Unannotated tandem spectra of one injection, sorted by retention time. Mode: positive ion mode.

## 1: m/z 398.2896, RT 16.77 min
low [<8%]: 159.0416, 208.0969, 212.1649, 248.1537, 268.1834, 268.2013, 335.2162, 345.2720
mid [8-33%]: 70.0698, 250.1792, 352.2257, 357.1747, 380.2723
high [>33%]: 398.2868

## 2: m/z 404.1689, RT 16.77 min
low [<8%]: 70.0677, 117.0717, 144.0627, 201.0835, 291.2017
mid [8-33%]: 129.0627, 131.0843, 144.0536, 172.0493, 173.0580, 219.1007
high [>33%]: 159.0782, 187.0750, 263.0939

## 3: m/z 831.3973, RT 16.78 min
low [<8%]: 444.1972, 688.3606, 734.2809, 734.3536
mid [8-33%]: 688.3279
high [>33%]: 831.3865

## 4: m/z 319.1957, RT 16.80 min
mid [8-33%]: 70.0659, 120.0787, 121.0613, 142.0764, 155.9723, 176.0195, 178.0795, 232.0966, 241.1076, 251.0356, 253.0700, 265.0294
high [>33%]: 105.0682, 220.1332

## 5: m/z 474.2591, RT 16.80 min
low [<8%]: 55.0596
mid [8-33%]: 69.0723, 72.0830, 152.0745, 154.1219
high [>33%]: 171.1449, 199.1401, 219.0756

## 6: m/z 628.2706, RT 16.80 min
low [<8%]: 263.1317, 273.1163, 289.1003, 392.1931, 420.1729, 582.2230, 582.2629, 590.2581, 610.2902, 626.2767
mid [8-33%]: 404.1517, 608.2570, 610.2527
high [>33%]: 628.2653

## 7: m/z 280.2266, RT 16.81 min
low [<8%]: 66.0484, 77.0397, 93.0327, 121.0323, 122.0328, 172.0476, 234.0465
mid [8-33%]: 65.0418, 201.0416, 202.0490, 220.9568
high [>33%]: 149.0233, 150.0261, 280.2244

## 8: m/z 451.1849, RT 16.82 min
low [<8%]: 137.0542, 237.0985
mid [8-33%]: 303.0925, 333.1164, 433.1829
high [>33%]: 451.1804

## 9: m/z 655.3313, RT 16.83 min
low [<8%]: 84.0418
mid [8-33%]: 72.0769, 217.1188, 229.1230, 353.1548
high [>33%]: 120.0827, 229.1501, 337.1467, 609.2543

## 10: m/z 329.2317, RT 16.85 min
low [<8%]: 80.9731, 105.0702, 143.0800
mid [8-33%]: 81.0755, 91.0559, 95.0813, 121.0995, 145.1053
high [>33%]: 98.9834

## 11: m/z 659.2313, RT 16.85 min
low [<8%]: 131.0480, 217.0815, 245.1209
mid [8-33%]: 153.0560, 175.0746, 203.0809, 337.1092, 355.1069, 415.1699, 433.1501, 623.2590
high [>33%]: 181.0528, 235.0979, 415.1350

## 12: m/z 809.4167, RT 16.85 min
low [<8%]: 245.1135
mid [8-33%]: 217.1340, 360.1973, 422.2414, 547.2781, 666.3078, 666.3463, 694.3102, 719.2491
high [>33%]: 337.1541, 450.2343, 694.3395, 694.3704, 809.4246

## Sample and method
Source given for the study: vinegar
MS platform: Agilent 5977B,  TripleTOF5600
Material: commercial vinegar
Data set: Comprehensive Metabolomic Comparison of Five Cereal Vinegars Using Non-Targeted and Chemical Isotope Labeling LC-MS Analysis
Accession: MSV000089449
